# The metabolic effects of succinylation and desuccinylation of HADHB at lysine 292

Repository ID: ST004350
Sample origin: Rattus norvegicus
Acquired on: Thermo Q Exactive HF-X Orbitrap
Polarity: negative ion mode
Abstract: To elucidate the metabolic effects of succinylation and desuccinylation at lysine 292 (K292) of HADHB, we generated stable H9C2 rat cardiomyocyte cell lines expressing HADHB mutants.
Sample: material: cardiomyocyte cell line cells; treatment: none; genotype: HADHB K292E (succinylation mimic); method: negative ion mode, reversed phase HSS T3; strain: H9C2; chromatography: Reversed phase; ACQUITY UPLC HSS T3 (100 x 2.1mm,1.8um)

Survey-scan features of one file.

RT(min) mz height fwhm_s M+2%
6.24 208.0607 1.5e6 4 -
6.24 339.2181 1.3e6 5 -
6.24 733.5523 9.6e5 18 -
6.24 431.2186 7.5e5 4 -
6.24 277.0902 7.4e5 5 -
6.24 301.2012 6.0e5 10 -
6.24 90.9547 5.3e5 16 -
6.24 113.0595 4.6e5 5 -
6.25 78.9580 4.2e6 17 -
6.25 200.0107 3.9e6 5 -
6.25 301.1591 3.7e6 7 -
6.25 687.5463 1.8e6 6 -
6.25 202.0085 1.5e6 4 -
6.25 333.1189 1.1e6 15 -
6.25 351.1824 1.0e6 13 -
6.25 215.1287 9.8e5 17 -
6.25 833.6076 5.5e5 7 -
6.25 330.1331 5.5e5 8 -
6.27 307.1552 3.3e6 5 -
6.27 496.2684 2.6e6 32 -
6.27 842.5974 2.2e6 13 -
6.27 373.0436 1.8e6 15 -
6.27 768.5405 1.1e6 10 -
6.27 210.0761 8.7e5 7 -
6.27 253.0746 7.9e5 4 -
6.27 244.9843 7.6e5 13 -
6.28 247.1701 3.3e6 5 -
6.28 840.5775 3.0e6 28 -
6.28 279.1591 2.8e6 5 -
6.28 283.1908 2.6e6 26 -
6.28 325.1790 2.2e6 17 -
6.28 263.1647 1.9e6 4 -
6.28 823.6229 1.4e6 5 -
6.28 224.1655 1.3e6 3 -
6.28 279.0906 8.3e5 4 -
6.28 197.1539 7.0e5 4 -
6.28 727.5429 6.3e5 5 -
6.28 279.2317 6.1e5 7 -
6.28 112.9982 5.7e5 10 -
6.28 157.8616 4.3e5 8 -
6.29 309.1703 4.6e6 7 -
6.29 223.1331 3.4e6 6 -
6.29 394.3040 2.4e6 4 -
6.29 299.1856 1.6e6 11 -
6.29 598.3098 1.3e6 28 -
6.29 417.3220 6.9e5 7 -
6.29 745.5017 6.1e5 5 -
6.29 464.2759 6.1e5 10 -
6.30 315.2529 4.8e6 14 -
6.30 343.2119 3.5e6 12 -
6.30 737.5376 2.1e6 34 -
6.30 794.5472 1.5e6 25 -
6.30 209.1180 1.3e6 9 -
6.30 847.6310 1.0e6 7 -
6.30 870.6203 9.2e5 11 -
6.30 802.5911 8.9e5 10 -
6.30 269.1388 8.7e5 5 -
6.30 806.5847 8.6e5 14 -
6.30 237.0434 6.3e5 3 -
6.30 806.4986 5.6e5 6 -
6.32 243.1952 2.5e6 8 -
6.32 431.2851 1.1e6 4 -
6.32 814.5619 1.0e6 28 -
6.32 886.5551 7.6e5 13 -
6.32 374.0449 5.7e5 7 -
6.33 247.0973 2.0e6 4 -
6.33 106.9796 7.8e5 18 -
6.33 121.0382 6.6e5 4 -
6.34 429.1917 2.3e6 6 -
6.34 375.0234 1.8e6 10 -
6.34 378.2412 1.2e6 13 -
6.34 445.1965 1.1e6 4 -
6.34 207.1383 9.4e5 16 -
6.34 144.9905 7.2e5 14 -
6.34 141.0092 6.8e5 4 -
6.34 474.6878 6.1e5 15 -
6.34 199.8041 6.0e5 4 -
6.36 139.0392 5.3e6 4 -
6.36 465.1685 4.1e6 7 40
6.36 842.5919 2.9e6 14 -
6.36 424.2470 2.5e6 7 -
6.36 793.5780 2.3e6 27 -
6.36 687.5387 2.2e6 20 -
6.36 219.1022 1.9e6 6 -
6.36 205.0475 1.9e6 4 -
6.36 864.5712 1.2e6 27 -
6.36 109.0646 1.2e6 4 -
6.36 857.5190 1.1e6 28 -
6.36 281.1956 9.9e5 8 -
6.36 357.0132 9.3e5 11 -
6.36 88.0029 8.8e5 28 -
6.36 271.1540 4.9e5 3 -
6.37 866.5952 2.3e6 26 -
6.37 762.5149 1.5e6 23 -
6.37 824.5739 1.4e6 22 -
6.37 736.5153 1.3e6 11 -
6.37 101.0597 1.3e6 11 -
6.37 89.0265 9.0e5 4 -
6.38 220.1628 4.7e6 5 -
6.38 281.2487 2.8e6 249 -
6.38 201.1483 2.5e6 9 -
6.38 217.0865 1.8e6 4 -
6.38 759.5630 1.8e6 26 -
6.38 111.0803 1.6e6 5 -
6.38 736.5260 1.6e6 6 -
6.38 453.0101 1.6e6 15 -
6.38 550.3131 1.4e6 8 -
6.38 832.6009 1.4e6 22 -
6.38 205.1233 1.2e6 7 -
6.38 528.3152 1.2e6 7 -
6.38 789.5349 1.1e6 21 -
6.38 159.0649 1.1e6 9 -
6.38 151.0250 1.1e6 13 -
6.39 242.1444 5.4e6 6 -
6.39 437.3388 4.0e6 6 -
6.39 271.1904 3.9e6 6 -
6.39 597.3058 3.7e6 34 -
6.39 159.1350 3.2e6 4 -
6.39 752.5565 2.5e6 21 -
6.39 885.5501 2.1e6 28 -
6.39 193.1229 1.9e6 10 -
6.39 583.3790 1.8e6 27 -
6.39 743.5394 1.8e6 34 -
6.39 841.5835 1.8e6 24 -
6.39 717.5249 1.5e6 34 -
6.39 318.2720 1.4e6 3 -
6.39 476.2776 9.4e5 12 -
6.39 181.1224 8.4e5 15 -
6.39 199.0969 8.3e5 22 -
6.39 425.2505 7.9e5 4 -
6.39 435.0004 7.8e5 15 -
6.40 194.0817 5.6e6 6 -
6.40 792.5717 5.5e6 27 -
6.40 724.5258 4.0e6 18 -
6.40 776.5597 3.6e6 31 -
6.40 846.6126 3.3e6 29 -
6.40 217.1431 3.2e6 4 -
6.40 868.5985 2.7e6 7 -
6.40 233.1172 2.5e6 8 -
6.40 179.1073 2.3e6 6 -
6.40 744.5526 2.2e6 25 -
6.40 697.4665 2.2e6 6 -
6.40 337.1653 1.5e6 5 -
6.40 701.5280 1.4e6 21 -
6.40 356.2627 1.2e6 18 -
6.40 740.5227 1.0e6 13 -
6.40 297.2069 9.2e5 15 -
6.40 409.2363 8.2e5 14 -
6.40 544.2655 8.1e5 14 -
6.40 281.1756 8.0e5 22 -
6.40 84.6202 5.6e5 28 -
6.42 359.0481 5.8e6 5 -
6.42 767.5364 2.2e6 12 -
6.42 778.5617 2.1e6 29 -
6.42 687.5474 1.7e6 10 -
6.42 830.5928 1.6e6 10 -
6.42 843.5923 1.5e6 32 -
6.42 435.2504 1.4e6 13 -
6.42 883.5307 1.2e6 19 -
6.42 447.0629 1.1e6 8 -
6.42 739.5394 1.1e6 31 -
6.42 188.9508 1.0e6 35 -
6.42 146.0448 1.0e6 30 -
6.42 407.2561 9.3e5 4 -
6.42 179.0341 8.9e5 26 -
6.42 608.3238 8.2e5 12 -
6.43 764.5377 3.9e6 28 -
6.43 804.5724 2.5e6 16 -
6.43 353.2331 1.6e6 5 -
6.43 361.0443 1.3e6 4 -
6.43 492.3463 1.1e6 25 -
6.43 508.3417 1.0e6 10 -
6.43 225.0073 1.0e6 5 -
6.43 450.2953 7.8e5 25 -
6.44 480.3099 4.9e6 37 -
6.44 791.5622 4.0e6 30 -
6.44 817.5778 2.9e6 28 -
6.44 788.5348 1.9e6 30 -
6.44 193.1590 1.6e6 5 -
6.44 867.5947 1.4e6 22 -
6.44 221.1535 1.2e6 7 -
6.44 850.5927 1.1e6 28 -
6.44 702.5364 1.0e6 13 -
6.44 229.1437 9.5e5 4 -
6.44 137.0343 8.6e5 8 -
6.44 96.9722 7.8e5 5 -
6.44 83.1699 5.3e5 7 -
6.45 285.2066 5.3e6 7 -
6.45 242.0813 3.1e6 5 -
6.45 178.1233 2.8e6 4 -
6.45 215.1645 2.2e6 12 -
6.45 467.3314 1.2e6 17 -
6.45 825.5788 9.0e5 21 -
6.45 89.0266 8.4e5 10 -
6.45 159.0292 7.5e5 4 -
6.45 892.6078 7.4e5 7 -
6.45 136.9635 5.0e5 4 -
6.47 766.5336 4.1e6 31 -
6.47 523.2872 4.0e6 38 -
6.47 380.2791 2.4e6 7 -
